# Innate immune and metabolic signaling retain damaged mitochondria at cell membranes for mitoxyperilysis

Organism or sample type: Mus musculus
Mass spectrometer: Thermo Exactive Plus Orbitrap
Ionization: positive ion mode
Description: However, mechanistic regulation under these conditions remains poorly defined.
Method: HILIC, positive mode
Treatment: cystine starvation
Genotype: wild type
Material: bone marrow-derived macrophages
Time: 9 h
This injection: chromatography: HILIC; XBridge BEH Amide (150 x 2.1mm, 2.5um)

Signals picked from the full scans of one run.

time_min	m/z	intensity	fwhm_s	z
21.32	792.4077	2.8e5	7	-
21.36	315.2017	8.7e5	14	1
21.36	770.7298	4.0e5	10	-
21.36	770.8978	3.1e5	10	-
21.40	308.6306	1.5e6	10	-
21.40	616.2537	1.2e6	7	1
21.40	204.0863	5.3e5	15	-
21.44	892.2869	1.9e6	10	1
21.44	870.3046	1.1e6	10	1
21.44	199.0010	8.0e5	43	1
21.44	138.0548	4.8e5	19	-
21.44	157.0800	4.5e5	103	-
21.44	708.2530	4.4e5	10	1
21.44	332.1918	3.7e5	15	-
21.48	602.2391	3.6e5	7	-
21.48	307.1490	2.7e5	15	-
21.56	110.0712	1.2e6	101	1
21.56	124.0868	3.9e5	10	-
21.56	510.1932	2.8e5	19	2
21.60	239.1054	3.9e5	101	-
21.60	754.3937	3.5e5	10	-
21.64	186.1235	9.0e5	15	-
21.64	129.1021	7.7e5	19	-
21.64	284.1708	7.2e5	22	1
21.64	366.1383	4.7e5	39	1
21.64	308.0901	3.8e5	129	-
21.64	147.1126	3.8e5	19	-
21.64	205.1310	3.4e5	15	-
21.64	187.1075	3.4e5	17	-
21.68	226.1157	2.9e6	19	1
21.68	84.0807	3.3e5	19	-
21.76	382.1809	1.1e6	10	1
21.76	170.0922	3.6e5	123	-
21.80	203.2228	2.4e6	15	1
21.80	301.1861	1.0e6	15	1
21.80	129.1385	4.7e5	24	-
21.84	418.1979	6.8e5	10	-
21.84	835.3879	2.2e5	7	-
21.92	272.1710	1.6e6	12	1
21.96	461.7139	1.1e6	10	2
21.96	544.2344	7.8e5	7	-
22.00	244.1650	2.7e6	12	1
22.00	396.1966	8.4e5	7	-
22.00	250.0928	4.2e5	43	-
22.00	418.1785	3.6e5	7	-
22.00	266.1468	2.8e5	12	-
22.00	298.0959	2.6e5	27	-
22.05	478.7845	4.8e5	12	2
22.09	282.1779	4.6e5	10	-
22.09	629.8024	2.5e5	10	-
22.13	845.9604	3.7e5	7	-
22.13	846.0608	3.0e5	7	-
22.13	846.1612	2.7e5	10	-
22.13	846.3606	2.4e5	7	-
22.17	491.1839	9.1e5	10	-
22.17	469.2017	7.2e5	7	-
22.17	309.1646	6.2e5	32	1
22.21	357.2485	8.4e5	12	1
22.21	128.9533	4.7e5	19	-
22.21	179.1283	2.5e5	10	-
22.33	72.0807	1.1e6	17	-
22.33	369.2484	7.2e5	12	-
22.33	183.1102	6.0e5	12	-
22.37	580.3177	3.6e5	10	-
22.41	189.1343	1.6e6	21	1
22.41	70.0651	1.5e6	7	1
22.41	175.1433	1.2e6	19	1
22.41	175.0571	2.6e5	17	-
22.45	148.1159	2.6e6	19	1
22.45	129.1021	1.4e6	19	1
22.45	112.0868	9.3e5	29	-
22.45	102.0912	9.1e5	21	-
22.45	99.0915	6.8e5	21	-
22.45	133.0970	6.2e5	31	-
22.45	128.0705	2.8e5	41	-
22.49	176.1158	2.5e6	26	1
22.49	158.0922	2.4e6	26	1
22.49	127.0977	2.3e6	24	1
22.49	191.0763	1.9e6	21	1
22.49	70.0651	1.7e6	22	1
22.49	116.0704	1.3e6	24	-
22.49	349.2294	7.9e5	19	1
22.49	157.1082	4.1e5	21	-
22.49	289.0526	3.9e5	21	-
22.49	148.1096	3.0e5	17	-
22.49	311.0345	2.5e5	26	-
22.53	197.1006	3.1e6	26	1
22.53	317.0585	3.0e5	24	-
22.53	371.2113	2.3e5	19	-
22.56	367.1811	6.0e5	29	1
22.56	219.0823	4.0e5	24	-
22.56	179.0899	3.9e5	26	-
22.65	476.2767	8.9e5	17	2
22.65	309.1646	5.4e5	24	1
22.68	289.9796	2.3e5	135	-
22.73	316.1969	2.8e5	10	-
22.80	262.1277	6.6e5	17	-
22.80	163.1079	5.3e5	14	-
22.80	369.1233	2.9e5	17	-
22.80	467.1002	2.7e5	17	-
22.85	400.6569	3.4e5	12	-
22.89	509.1945	5.8e5	12	-
22.93	298.1864	5.6e5	19	1
22.93	206.1516	2.5e5	19	-
23.01	98.0712	1.6e6	10	-
23.01	179.0924	5.9e5	10	-
23.01	128.1181	5.1e5	10	-
23.01	85.0395	3.7e5	15	-
23.01	99.0552	2.6e5	10	-
23.01	140.0817	2.2e5	58	-
23.09	142.9479	8.8e5	75	-
23.09	164.9298	6.8e5	75	-
23.09	128.9534	4.9e5	82	-
23.09	136.0617	3.8e5	150	-
23.09	262.9061	3.1e5	58	-
23.25	124.0869	1.6e6	12	-
23.37	525.8947	6.5e5	65	1
23.37	566.9207	3.9e5	22	1
23.37	113.1072	2.7e5	181	-
23.41	197.0006	1.2e6	51	-
23.41	156.9775	3.8e5	63	-
23.41	196.9505	2.9e5	70	-
23.49	275.2069	4.4e5	32	1
23.49	303.2129	3.9e5	36	-
23.65	114.0661	2.7e5	102	-
23.69	126.1025	4.7e5	61	-
23.69	166.1134	4.4e5	36	-
23.73	85.0759	2.2e6	56	1
23.73	101.0709	1.1e6	53	-
23.73	585.9154	2.4e5	34	-
23.81	87.0916	1.8e6	63	-
23.90	111.9843	2.3e5	78	-
23.98	159.9700	8.0e5	293	-
24.02	173.9846	3.0e6	82	1
24.02	153.9788	5.4e5	63	-
24.02	214.9872	2.9e5	63	-
24.02	191.1275	2.9e5	172	-
24.02	561.9151	2.7e5	34	-
24.02	114.9474	2.5e5	70	-
24.06	543.9056	5.6e5	58	-
24.06	191.9713	2.3e5	63	-
24.14	131.1178	1.0e6	150	-
24.14	132.9581	7.0e5	80	-
24.14	232.9976	3.4e5	77	-
24.26	83.0603	5.5e5	10	-
24.26	177.9804	4.5e5	293	-
24.26	86.0599	4.0e5	1130	-
24.26	173.9608	2.3e5	90	-
24.42	132.1018	3.0e5	254	-
24.78	155.1065	4.3e5	1137	-
24.90	175.9850	1.3e6	442	-
24.90	172.9877	7.4e5	165	-
25.15	197.0006	4.1e5	24	-
25.19	543.9057	7.0e5	12	1
25.19	525.8947	6.9e5	10	1
25.19	187.1326	5.3e5	317	1
25.19	561.9154	3.3e5	15	-
25.19	585.9155	2.9e5	10	1
25.19	175.0010	2.8e5	257	-
25.23	154.9772	1.6e6	184	-
25.23	131.9613	3.1e5	128	-
25.27	171.1013	2.6e5	257	-
25.43	223.1113	2.8e5	1110	-
25.59	145.0970	4.1e5	262	-
25.63	543.9055	5.1e5	15	-
25.75	157.0129	1.1e6	10	-
25.75	525.8942	7.6e5	17	1
25.75	85.1010	3.2e5	10	-
25.96	543.9057	4.2e5	17	-
25.96	525.8948	4.2e5	17	-
26.20	176.0915	3.7e5	68	-
26.32	685.2791	1.9e6	58	1
26.32	208.9905	2.8e5	138	-
26.36	344.1415	4.7e5	58	2
26.36	263.1455	3.0e5	65	-
26.36	173.1171	2.6e5	305	-
26.36	707.2613	2.3e5	60	-
26.68	161.0239	3.3e5	177	-
27.21	529.8893	4.8e5	12	1
27.21	547.9002	3.7e5	12	1
27.21	89.0708	2.3e5	372	-
27.49	72.0807	2.2e6	85	-
27.61	89.1072	5.6e5	65	-
27.85	529.8893	4.2e5	19	1
27.85	547.9002	2.7e5	14	1
28.13	82.5370	5.6e5	103	-
28.17	125.0250	2.0e6	111	-
28.17	87.0440	1.7e6	1055	-
28.17	139.0023	1.3e6	10	-
28.17	157.0128	1.2e6	10	-
28.17	85.1010	5.6e5	10	-
28.17	71.0854	5.2e5	10	-
28.17	97.0647	4.1e5	1060	-
28.17	144.0196	3.9e5	65	-
28.17	225.0088	3.5e5	58	-
28.17	73.0283	2.9e5	413	-
28.17	73.0647	2.3e5	316	-
28.21	71.0291	3.7e5	103	-
28.21	261.0298	2.8e5	82	-
28.25	144.0323	2.4e6	147	-
28.25	201.0718	1.7e6	142	1
28.25	183.0612	1.3e6	125	1
28.25	179.0398	4.3e5	120	-
28.25	243.0194	3.7e5	89	1
28.25	103.0058	2.5e5	125	-
28.33	161.0294	2.9e6	137	1
28.33	202.0558	9.1e5	132	1
28.33	266.0352	5.0e5	89	-
28.33	102.0090	2.3e5	130	-
28.37	165.0506	2.5e6	125	1
28.37	143.0356	2.1e6	135	1
28.37	101.0083	1.5e6	135	-
28.37	119.0188	1.0e6	128	1
28.37	245.1227	9.5e5	135	1
28.37	162.0429	8.1e5	103	-
28.37	286.0432	2.5e5	84	-
28.41	284.0457	9.1e5	99	-
28.41	302.0561	3.6e5	84	1
28.45	82.9976	5.5e5	135	-
28.45	203.0693	2.5e5	130	-
28.49	161.0462	7.2e5	144	-
28.49	185.0486	2.9e5	128	-
28.49	161.0487	2.3e5	135	-
28.57	186.0428	6.5e5	127	-
28.69	82.0137	2.4e5	99	-
29.25	263.1455	1.3e6	94	-
29.94	240.9863	3.3e5	186	-
29.98	258.9968	3.2e5	164	-
30.30	171.1013	2.6e5	152	-
30.38	157.0858	2.6e5	496	-
30.54	159.0156	2.7e5	337	-
30.86	200.0228	7.0e5	399	-
30.98	176.0228	9.1e5	378	-
30.98	180.9781	3.8e5	407	-
31.39	261.1002	5.1e5	361	-
31.39	256.9638	4.9e5	262	-
31.43	116.9858	1.1e6	121	-
31.43	177.0068	7.5e5	460	-
31.55	139.0022	1.8e6	10	-
31.55	90.0628	1.6e6	10	-
31.55	95.0853	8.8e5	10	-
31.55	109.1011	8.6e5	847	-
31.55	81.0698	6.6e5	29	-
31.55	85.1010	5.9e5	10	-
31.55	71.0854	5.8e5	10	-
31.55	69.0699	4.2e5	24	-
31.55	97.1010	3.9e5	10	-
31.55	111.0803	3.9e5	1072	-
31.55	123.1167	3.3e5	1028	-
31.55	111.0439	3.0e5	22	-
31.59	158.9964	1.6e6	482	-
31.67	79.0178	2.3e5	179	-
31.95	217.0491	4.4e5	412	-
31.95	273.2205	2.8e5	625	-
32.88	188.1755	2.7e5	160	-
33.81	141.0909	4.2e5	1132	-
34.50	89.0708	2.4e5	310	-
35.15	74.0600	2.0e6	714	-
36.35	119.0854	7.4e5	1057	-
36.92	529.8893	6.9e5	189	-
37.36	129.0908	2.9e5	1052	-
37.72	245.1893	5.6e5	1171	-
37.97	153.1273	2.2e5	1115	-
38.17	315.3076	9.0e5	307	-
38.21	286.2732	6.5e5	1031	-
38.21	265.2518	3.8e5	861	-
38.21	143.1065	3.1e5	1052	-
38.33	99.0439	4.5e5	1035	-
38.37	312.2887	6.9e5	312	-
38.37	179.1064	3.2e5	1127	-
38.49	269.2467	1.1e6	620	-
38.49	241.1945	2.5e5	675	-
38.73	295.2622	3.2e5	827	-
38.89	529.8893	1.2e6	198	-
38.89	547.9001	9.8e5	198	1
38.89	133.9745	4.1e5	1074	-
38.89	210.9927	3.6e5	186	-
38.89	229.0032	2.3e5	213	-
39.01	157.1222	2.3e5	1125	-
39.05	208.1904	1.0e6	768	-
39.09	125.0596	2.5e5	1064	-
39.30	153.0909	3.0e5	1140	-
39.58	146.1650	1.3e6	808	-
39.66	288.2888	2.1e6	523	-
39.78	127.0752	3.7e5	1067	-
39.82	125.0960	3.7e5	1135	-
39.90	127.1116	2.4e5	1137	-
39.98	272.2657	9.0e5	310	-
40.10	61.0416	3.2e5	310	-
40.18	101.0596	3.9e5	1045	-
40.22	85.0647	2.7e5	1050	-
40.30	129.1385	2.7e5	656	-
40.75	530.8899	2.9e5	128	-
40.95	289.2921	3.2e5	593	-
40.99	231.1738	3.1e5	1171	-
41.27	298.2812	7.5e5	620	-
41.31	104.0705	2.7e5	629	-
41.35	227.1789	2.7e5	627	1
41.43	102.0548	1.6e6	1055	1
41.43	139.1116	2.9e5	1118	-
41.55	161.0239	4.2e5	464	-
41.60	113.0596	4.7e5	1055	-
41.60	208.9905	3.6e5	133	-
41.60	209.0957	2.3e5	675	-
41.60	96.9951	2.2e5	486	-
41.68	61.0479	1.8e6	312	-
41.68	123.0803	3.6e5	1120	-
41.72	118.0861	2.1e6	540	1
41.72	168.9980	8.0e5	528	-
41.76	115.0752	5.6e5	1069	-
41.76	169.0856	3.3e5	1161	-
41.80	84.0443	4.2e5	1048	-
41.80	61.0286	3.5e5	10	-
41.80	139.0752	3.1e5	1135	-
41.84	74.0600	2.3e6	339	1
41.84	161.0960	1.6e6	10	-
41.84	203.1064	5.7e5	10	-
41.84	137.0596	5.5e5	10	-
41.88	87.0916	1.8e6	22	-
41.88	76.0392	4.9e5	58	-
41.88	102.0912	4.2e5	542	-
41.92	101.0709	1.8e6	12	-
41.92	83.0603	1.5e6	12	-
41.92	119.0814	9.6e5	22	-
41.92	124.0868	7.7e5	15	-
41.92	126.1025	7.5e5	15	-
41.92	103.0865	7.3e5	17	-
41.92	75.0552	7.2e5	24	-
41.92	128.1181	5.9e5	12	-
41.92	98.0712	5.4e5	15	-
41.92	140.0817	3.2e5	12	-
41.92	87.0552	3.1e5	15	-
41.92	194.1173	2.9e5	12	-
41.92	179.0925	2.8e5	10	-
41.92	142.0974	2.4e5	12	-
41.92	99.0552	2.2e5	15	-
41.96	189.0575	1.0e6	17	1
41.96	165.0211	9.7e5	17	-
41.96	89.0708	6.2e5	19	-
41.96	147.0107	4.3e5	17	-
41.96	271.2260	3.4e5	10	-
41.96	297.2415	2.8e5	10	-
41.96	253.2155	2.8e5	22	-
41.96	191.0731	2.5e5	17	-
41.96	229.0497	2.4e5	22	-
41.96	279.2310	2.4e5	10	-
42.00	299.2571	3.6e5	10	-
42.08	123.0803	6.8e5	12	-
42.08	100.1120	4.2e5	12	-
42.08	121.1010	2.7e5	160	-
42.08	201.1595	2.5e5	10	-
42.08	181.1221	2.3e5	336	-
42.12	399.2495	1.3e6	12	1
42.12	276.1950	1.1e6	10	1
42.12	149.0596	9.2e5	12	-
42.12	111.1167	5.9e5	17	-
42.12	228.1953	3.4e5	12	-
42.12	330.2628	2.8e5	12	-
42.12	142.1590	2.6e5	10	-
42.12	171.1378	2.5e5	15	-
42.16	149.0232	2.4e6	15	1
42.16	199.1690	9.6e5	15	1
42.16	279.1583	8.0e5	12	1
42.16	158.1539	4.6e5	10	-
42.16	163.0755	3.6e5	12	-
42.16	324.2159	3.2e5	12	-
42.16	336.3098	3.1e5	12	-
42.16	388.3159	2.9e5	12	-
42.16	205.0856	2.9e5	12	-
42.16	304.2473	2.4e5	15	-
42.20	290.2681	6.7e5	10	1
42.20	208.1693	3.8e5	12	-
42.20	288.2525	2.6e5	15	-
42.20	210.9927	2.6e5	105	-
42.20	209.1645	2.4e5	7	-
42.24	219.0470	7.6e5	12	1
42.24	236.0734	2.6e5	12	-
42.24	328.2656	2.6e5	15	-
42.53	125.1072	1.2e6	22	1
42.53	115.1229	3.5e5	78	-
42.57	122.0963	2.6e6	10	1
42.77	238.1908	6.6e5	12	1
42.81	111.0915	1.6e6	141	1
42.81	210.1598	5.1e5	27	1
42.81	113.1072	4.9e5	71	1
42.81	184.1806	2.9e5	56	-
42.97	209.2009	6.8e5	15	1
43.05	195.1854	1.7e6	12	1
43.14	181.1696	1.9e6	12	1
43.18	274.2733	1.8e6	24	1
43.26	167.1540	2.8e6	17	1
43.30	570.9152	7.7e5	139	1
43.34	246.2421	8.2e5	17	1
43.34	266.2220	3.7e5	15	1
43.38	153.1385	2.5e6	19	1
43.50	242.2836	9.3e5	15	1
43.66	218.2110	4.0e5	20	1
43.75	123.0790	2.5e5	24	-
43.91	181.1696	5.4e5	22	1
44.07	123.0789	3.8e5	10	-
44.23	81.0446	5.0e5	10	-
44.23	99.0552	2.5e5	10	-
